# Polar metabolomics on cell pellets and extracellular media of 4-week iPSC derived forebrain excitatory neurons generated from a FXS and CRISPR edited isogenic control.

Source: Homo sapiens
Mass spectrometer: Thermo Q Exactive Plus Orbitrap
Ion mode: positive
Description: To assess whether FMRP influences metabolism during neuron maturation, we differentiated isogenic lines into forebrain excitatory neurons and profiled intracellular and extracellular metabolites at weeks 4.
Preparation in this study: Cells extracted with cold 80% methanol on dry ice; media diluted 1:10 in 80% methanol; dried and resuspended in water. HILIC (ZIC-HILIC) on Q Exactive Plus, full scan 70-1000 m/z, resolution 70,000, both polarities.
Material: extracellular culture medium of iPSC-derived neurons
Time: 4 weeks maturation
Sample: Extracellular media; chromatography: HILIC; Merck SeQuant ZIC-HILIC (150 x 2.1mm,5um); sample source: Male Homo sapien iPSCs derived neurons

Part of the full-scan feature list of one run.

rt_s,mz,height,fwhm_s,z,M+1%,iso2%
587,168.946,5.8e4,58,-,-,-
587,186.961,5.5e4,74,-,-,-
587,204.923,5.3e4,44,-,-,-
587,208.170,4.5e4,38,-,-,-
587,280.984,4.4e4,6,-,-,-
587,235.181,3.7e4,7,-,-,-
589,162.929,5.1e4,17,-,-,-
589,298.903,3.9e4,20,-,-,-
590,140.082,4.2e5,381,-,-,-
590,354.036,5.1e4,43,-,-,-
590,71.069,4.8e4,26,-,-,-
590,191.180,4.7e4,46,-,-,-
590,314.269,4.3e4,57,-,-,-
590,114.105,4.0e4,41,-,-,-
590,166.123,3.9e4,7,-,-,-
590,117.139,3.7e4,19,-,-,-
592,106.053,7.2e4,30,-,-,-
592,200.165,4.0e4,9,-,-,-
592,302.966,3.5e4,10,-,-,-
592,193.123,3.4e4,10,-,-,-
593,203.007,2.4e5,59,-,-,-
593,223.955,1.5e5,49,-,-,-
593,183.975,1.3e5,61,-,-,-
593,340.884,8.1e4,30,-,-,-
593,163.087,4.9e4,43,-,-,-
593,201.160,4.9e4,20,-,-,-
593,160.181,4.5e4,59,-,-,-
593,113.030,4.3e4,23,-,-,-
593,286.310,4.0e4,23,-,-,-
593,192.102,3.9e4,12,-,-,-
593,117.091,3.7e4,16,-,-,-
595,115.070,4.5e4,25,-,-,-
595,226.180,4.3e4,20,-,-,-
595,126.077,4.3e4,19,-,-,-
595,261.952,4.2e4,9,-,-,-
595,278.881,3.8e4,10,-,-,-
595,322.874,3.7e4,12,-,-,-
595,214.217,3.1e4,10,-,-,-
596,139.098,2.6e5,32,-,-,-
596,266.109,2.2e5,30,-,-,-
596,123.069,7.3e4,25,-,-,-
596,212.212,5.7e4,67,-,-,-
596,167.154,4.7e4,35,-,-,-
596,383.217,4.5e4,92,-,-,-
596,178.108,4.0e4,12,-,-,-
596,140.021,3.0e4,13,-,-,-
597,217.950,1.1e5,45,-,-,-
597,242.999,8.8e4,51,-,-,-
597,303.921,7.5e4,46,-,-,-
597,300.892,6.8e4,38,-,-,-
597,113.060,4.5e4,38,-,-,-
597,189.123,4.1e4,17,-,-,-
597,265.081,4.0e4,13,-,-,-
597,173.165,3.1e4,10,-,-,-
599,115.051,5.6e4,203,-,-,-
599,265.139,5.3e4,26,-,-,-
599,300.984,5.1e4,38,-,-,-
599,122.076,4.2e4,12,-,-,-
599,200.238,4.1e4,16,-,-,-
599,281.939,3.8e4,30,-,-,-
600,265.097,1.2e5,25,-,-,-
600,205.004,5.5e4,42,-,-,-
600,228.171,4.3e4,16,-,-,-
600,195.088,3.6e4,23,-,-,-
602,226.905,6.1e4,52,-,-,-
602,141.077,4.8e4,78,-,-,-
602,186.197,4.8e4,97,-,-,-
602,168.066,4.4e4,20,-,-,-
602,290.269,3.9e4,20,-,-,-
602,311.269,3.7e4,14,-,-,-
602,325.903,3.3e4,14,-,-,-
603,234.918,5.2e4,58,-,-,-
603,144.077,5.1e4,87,-,-,-
603,365.207,4.9e4,131,-,-,-
603,122.060,4.2e4,112,-,-,-
603,133.101,3.9e4,10,-,-,-
603,228.123,3.2e4,10,-,-,-
605,262.907,1.4e5,45,-,-,-
605,222.921,1.0e5,55,-,-,-
605,158.922,5.9e4,54,-,-,-
605,284.889,4.8e4,46,-,-,-
606,144.928,2.0e5,62,-,-,-
606,141.085,3.9e4,12,-,-,-
606,309.227,3.9e4,15,-,-,-
606,254.175,3.6e4,15,-,-,-
606,182.024,3.4e4,10,-,-,-
606,263.146,3.2e4,12,-,-,-
608,165.071,6.1e4,74,-,-,-
608,74.095,6.1e4,17,-,-,-
608,244.903,5.1e4,42,-,-,-
608,232.170,4.1e4,9,-,-,-
608,264.889,3.8e4,32,-,-,-
608,195.113,3.6e4,15,-,-,-
609,201.973,1.4e5,58,-,-,-
609,280.984,4.8e4,44,-,-,-
609,117.139,4.1e4,36,-,-,-
609,101.035,4.0e4,15,-,-,-
609,278.881,2.7e4,10,-,-,-
610,164.930,3.8e5,57,-,-,-
610,305.098,5.8e4,7,-,-,-
612,427.095,9.5e4,12,-,-,-
613,218.984,1.2e5,57,-,-,-
613,242.907,1.0e5,51,-,-,-
613,144.081,3.9e4,13,-,-,-
613,112.059,3.1e4,10,-,-,-
615,442.147,3.0e5,13,1,28,-
615,120.973,1.3e5,62,-,-,-
615,202.922,7.8e4,52,-,-,-
615,487.205,5.9e4,12,-,-,-
615,236.899,4.2e4,33,-,-,-
616,186.944,1.4e5,58,-,-,-
616,464.129,1.2e5,15,-,-,-
616,295.094,1.1e5,12,-,-,-
616,134.118,8.7e4,29,-,-,-
616,272.186,4.1e4,20,-,-,-
616,200.165,3.8e4,19,-,-,-
616,166.123,3.4e4,13,-,-,-
616,185.165,3.0e4,12,-,-,-
618,180.904,1.0e5,49,-,-,-
618,75.058,6.3e4,65,-,-,-
618,226.937,6.0e4,57,-,-,-
618,239.932,5.9e4,45,-,-,-
618,136.950,5.3e4,57,-,-,-
618,197.009,4.7e4,59,-,-,-
618,181.109,4.5e4,113,-,-,-
618,140.021,3.9e4,13,-,-,-
619,186.912,1.2e5,48,-,-,-
619,181.030,5.4e4,77,-,-,-
619,184.108,4.1e4,52,-,-,-
619,219.989,3.8e4,17,-,-,-
619,214.253,3.2e4,7,-,-,-
621,297.242,4.5e4,17,-,-,-
621,192.138,4.2e4,83,-,-,-
621,175.090,3.3e4,22,-,-,-
621,184.170,3.1e4,10,-,-,-
622,78.956,4.5e4,33,-,-,-
622,328.296,3.3e4,13,-,-,-
622,164.128,2.9e4,22,-,-,-
624,156.084,4.7e4,26,-,-,-
624,135.117,4.7e4,54,-,-,-
624,176.092,4.7e4,78,-,-,-
624,145.934,4.1e4,41,-,-,-
624,173.092,3.5e4,19,-,-,-
624,213.094,2.8e4,12,-,-,-
625,122.007,1.4e5,65,-,-,-
625,323.145,8.5e4,17,-,-,-
625,175.144,7.2e4,16,-,-,-
625,240.143,3.0e4,10,-,-,-
625,146.060,2.8e4,13,-,-,-
626,106.053,6.1e4,28,-,-,-
626,182.024,3.5e4,9,-,-,-
628,170.093,6.2e4,151,-,-,-
628,85.040,4.8e4,44,-,-,-
628,112.040,4.6e4,41,-,-,-
628,266.109,3.7e4,9,-,-,-
628,150.055,3.3e4,9,-,-,-
629,188.093,4.1e4,39,-,-,-
629,191.180,4.0e4,36,-,-,-
629,137.065,3.9e4,25,-,-,-
629,209.154,3.8e4,32,-,-,-
629,182.118,3.8e4,22,-,-,-
629,142.061,3.8e4,10,-,-,-
629,141.077,3.6e4,25,-,-,-
631,356.965,5.1e4,6,-,-,-
631,363.965,4.0e4,6,-,-,-
631,180.113,4.0e4,33,-,-,-
631,200.237,3.7e4,36,-,-,-
631,195.088,3.0e4,10,-,-,-
632,163.033,4.5e4,58,-,-,-
632,265.139,3.3e4,7,-,-,-
634,300.969,3.7e5,15,-,-,-
634,322.951,1.1e5,12,-,-,-
634,316.943,4.9e4,12,-,-,-
634,110.097,3.9e4,15,-,-,-
634,149.096,3.9e4,38,-,-,-
634,144.081,2.9e4,9,-,-,-
635,320.001,7.2e4,13,-,-,-
635,341.984,7.0e4,12,-,-,-
635,188.176,4.6e4,19,-,-,-
635,226.180,4.3e4,22,-,-,-
635,189.114,4.0e4,22,-,-,-
637,278.988,2.4e5,23,-,-,-
637,159.100,4.9e4,62,-,-,-
637,97.065,3.6e4,28,-,-,-
637,162.103,2.9e4,28,-,-,-
638,84.064,4.4e4,126,-,-,-
638,157.989,3.6e4,22,-,-,-
638,225.196,2.9e4,16,-,-,-
640,420.918,5.0e4,17,-,-,-
640,115.070,3.6e4,22,-,-,-
641,400.244,6.3e4,121,-,-,-
641,240.957,4.4e4,6,-,-,-
641,254.175,3.9e4,44,-,-,-
641,235.180,3.9e4,25,-,-,-
641,338.924,3.7e4,12,-,-,-
641,168.066,3.2e4,23,-,-,-
641,189.123,3.0e4,9,-,-,-
642,257.006,1.7e5,23,-,-,-
642,388.181,1.1e5,19,-,-,-
642,212.084,7.9e4,10,-,-,-
642,398.936,4.1e4,16,-,-,-
644,428.989,8.4e4,13,-,-,-
644,238.180,4.1e4,87,-,-,-
644,297.897,4.0e4,9,-,-,-
644,101.035,3.2e4,10,-,-,-
645,405.913,1.3e5,14,-,-,-
645,161.082,4.5e4,25,-,-,-
645,181.988,3.9e4,12,-,-,-
647,166.015,2.7e5,16,-,-,-
647,285.964,2.4e5,16,-,-,-
647,260.001,1.0e5,17,-,-,-
647,158.913,9.0e4,19,-,-,-
647,301.938,7.4e4,10,-,-,-
647,396.913,7.1e4,10,-,-,-
647,281.920,6.5e4,13,-,-,-
647,220.916,6.3e4,13,-,-,-
647,292.942,5.1e4,9,-,-,-
647,548.938,5.0e4,9,-,-,-
647,297.242,4.3e4,19,-,-,-
647,257.932,4.1e4,9,-,-,-
647,264.884,3.8e4,7,-,-,-
647,475.836,3.8e4,6,-,-,-
647,498.912,3.6e4,6,-,-,-
647,141.077,3.5e4,10,-,-,-
648,262.888,4.1e5,16,-,-,-
648,244.024,2.0e5,19,-,-,-
648,189.091,1.8e5,12,-,-,-
648,309.040,1.3e5,13,-,-,-
648,382.837,1.1e5,16,-,-,-
648,276.964,9.0e4,10,-,-,-
648,503.868,5.0e4,7,-,-,-
650,202.997,1.8e5,19,-,-,-
650,278.862,1.1e5,16,-,-,-
650,164.128,1.1e5,22,-,-,-
650,401.869,8.1e4,12,-,-,-
650,218.975,7.9e4,17,-,-,-
650,150.066,7.1e4,55,-,-,-
650,228.123,4.2e4,25,-,-,-
650,165.077,4.0e4,46,-,-,-
650,228.171,3.8e4,16,-,-,-
651,183.965,2.7e5,20,-,-,-
651,194.085,2.6e5,30,-,-,-
651,140.038,1.2e5,19,-,-,-
651,322.946,8.2e4,14,-,-,-
651,358.233,5.3e4,26,-,-,-
651,379.897,4.7e4,14,-,-,-
651,337.179,4.7e4,6,-,-,-
651,240.142,4.5e4,20,-,-,-
651,186.149,4.1e4,105,-,-,-
653,284.197,3.4e5,23,1,13,-
653,428.276,1.7e5,160,1,30,-
653,284.870,8.5e4,9,-,-,-
653,213.094,6.8e4,20,-,-,-
653,383.217,5.2e4,106,-,-,-
653,123.081,5.0e4,75,-,-,-
653,354.026,4.7e4,17,-,-,-
653,314.269,4.7e4,109,-,-,-
653,284.961,4.3e4,23,-,-,-
653,173.092,4.2e4,49,-,-,-
653,114.105,3.9e4,32,-,-,-
653,115.076,3.8e4,20,-,-,-
654,224.979,1.7e5,12,-,-,-
654,223.945,1.2e5,10,-,-,-
654,280.169,1.1e5,12,-,-,-
654,105.070,5.8e4,99,-,-,-
654,108.045,5.2e4,77,-,-,-
654,326.280,5.1e4,72,-,-,-
654,191.093,4.8e4,83,-,-,-
654,216.123,4.6e4,105,-,-,-
654,197.129,4.6e4,96,-,-,-
654,111.067,3.9e4,51,-,-,-
654,232.170,3.7e4,16,-,-,-
654,270.148,3.4e4,19,-,-,-
655,164.921,3.9e5,13,-,-,-
655,180.894,8.1e4,14,-,-,-
655,204.913,7.9e4,9,-,-,-
655,157.074,7.6e4,23,-,-,-
655,262.897,5.5e4,9,-,-,-
655,240.957,4.6e4,7,-,-,-
655,303.912,4.0e4,9,-,-,-
655,135.117,3.8e4,28,-,-,-
655,136.112,3.6e4,54,-,-,-
655,175.090,3.1e4,12,-,-,-
657,164.107,5.9e4,42,-,-,-
657,71.069,5.1e4,32,-,-,-
657,144.077,5.0e4,44,-,-,-
657,163.087,4.6e4,64,-,-,-
657,127.062,4.5e4,22,-,-,-
657,150.078,4.0e4,13,-,-,-
657,188.093,4.0e4,80,-,-,-
657,133.101,3.9e4,52,-,-,-
657,98.080,3.8e4,60,-,-,-
657,258.243,3.3e4,15,-,-,-
657,188.176,3.2e4,10,-,-,-
658,167.154,4.5e4,80,-,-,-
658,194.154,4.4e4,93,-,-,-
658,162.097,4.1e4,7,-,-,-
658,281.164,4.1e4,15,-,-,-
658,204.124,3.2e4,19,-,-,-
660,131.086,2.3e5,203,-,-,-
660,75.094,5.9e4,167,-,-,-
660,141.077,4.0e4,12,-,-,-
661,74.095,8.3e4,35,-,-,-
661,186.197,6.1e4,93,-,-,-
661,180.138,4.4e4,15,-,-,-
663,242.907,6.9e4,47,-,-,-
663,262.907,5.2e4,49,-,-,-
663,198.128,4.9e4,107,-,-,-
663,182.118,4.6e4,39,-,-,-
663,214.217,4.6e4,22,-,-,-
663,142.061,3.5e4,30,-,-,-
664,142.948,3.1e5,99,-,-,-
664,183.975,8.3e4,92,-,-,-
664,186.124,6.4e4,158,-,-,-
664,117.139,5.8e4,74,-,-,-
664,168.066,5.2e4,23,-,-,-
664,200.041,4.3e4,63,-,-,-
664,279.101,3.9e4,46,-,-,-
664,286.958,3.6e4,7,-,-,-
664,159.169,3.5e4,9,-,-,-
664,192.102,3.4e4,25,-,-,-
666,220.925,1.6e5,89,-,-,-
666,115.070,4.7e4,48,-,-,-
666,239.128,4.6e4,65,-,-,-
666,211.108,4.2e4,12,-,-,-
666,161.082,4.0e4,13,-,-,-
666,96.064,3.8e4,23,-,-,-
666,182.024,3.5e4,32,-,-,-
666,161.999,3.2e4,9,-,-,-
666,222.149,3.0e4,10,-,-,-
667,201.973,1.1e5,87,-,-,-
667,221.075,4.8e4,401,-,-,-
667,171.077,3.8e4,29,-,-,-
667,212.033,3.4e4,12,-,-,-
668,218.984,6.7e4,55,-,-,-
668,242.999,5.3e4,87,-,-,-
668,110.097,4.7e4,22,-,-,-
668,206.191,4.0e4,16,-,-,-
668,203.184,3.9e4,61,-,-,-
668,161.092,3.3e4,36,-,-,-
670,178.059,2.2e5,64,-,-,-
670,203.007,1.8e5,89,-,-,-
670,183.113,4.8e4,109,-,-,-
670,309.227,4.4e4,26,-,-,-
670,398.233,3.5e4,20,-,-,-
670,198.149,3.4e4,35,-,-,-
671,217.950,6.5e4,89,-,-,-
671,209.154,4.6e4,17,-,-,-
671,150.055,3.7e4,19,-,-,-
671,116.082,3.4e4,7,-,-,-
671,103.055,3.0e4,10,-,-,-
671,188.107,3.0e4,12,-,-,-
673,226.905,5.5e4,48,-,-,-
673,105.034,3.8e4,29,-,-,-
674,186.961,7.2e4,95,-,-,-
674,180.904,6.9e4,89,-,-,-
674,167.107,5.1e4,99,-,-,-
674,191.180,4.7e4,44,-,-,-
674,150.027,4.3e4,142,-,-,-
674,292.908,3.8e4,19,-,-,-
674,200.165,3.8e4,36,-,-,-
674,101.035,3.2e4,13,-,-,-
676,339.264,2.0e5,99,-,-,-
676,163.033,6.7e4,95,-,-,-
676,147.169,6.3e4,89,-,-,-
676,111.044,3.6e4,10,-,-,-
676,132.056,3.5e4,38,-,-,-
676,180.113,2.8e4,12,-,-,-
677,88.096,5.3e4,84,-,-,-
677,232.170,3.4e4,20,-,-,-
679,189.160,1.2e5,17,-,-,-
679,223.955,1.2e5,87,-,-,-
679,237.196,5.5e4,164,-,-,-
679,286.310,5.3e4,116,-,-,-
679,290.269,5.2e4,110,-,-,-
679,83.050,4.5e4,90,-,-,-
679,174.149,4.2e4,33,-,-,-
679,178.108,3.8e4,16,-,-,-
679,123.117,3.6e4,22,-,-,-
679,240.143,3.6e4,15,-,-,-
680,265.139,9.5e4,54,-,-,-
680,74.095,8.3e4,13,-,-,-
680,200.201,3.7e4,10,-,-,-
680,160.902,3.0e4,22,-,-,-
682,164.930,2.6e5,92,-,-,-
683,326.280,4.6e4,36,-,-,-
683,228.171,4.2e4,28,-,-,-
683,126.077,3.9e4,26,-,-,-
684,161.082,3.7e4,7,-,-,-
684,195.113,3.5e4,28,-,-,-
686,222.921,9.0e4,47,-,-,-
686,212.212,5.4e4,86,-,-,-
686,159.100,4.9e4,221,-,-,-
686,223.169,4.4e4,102,-,-,-
686,398.232,3.7e4,16,-,-,-
687,128.144,5.1e4,51,-,-,-
687,187.144,3.8e4,28,-,-,-
687,163.087,3.3e4,10,-,-,-
689,160.116,3.8e4,19,-,-,-
689,209.165,3.4e4,25,-,-,-
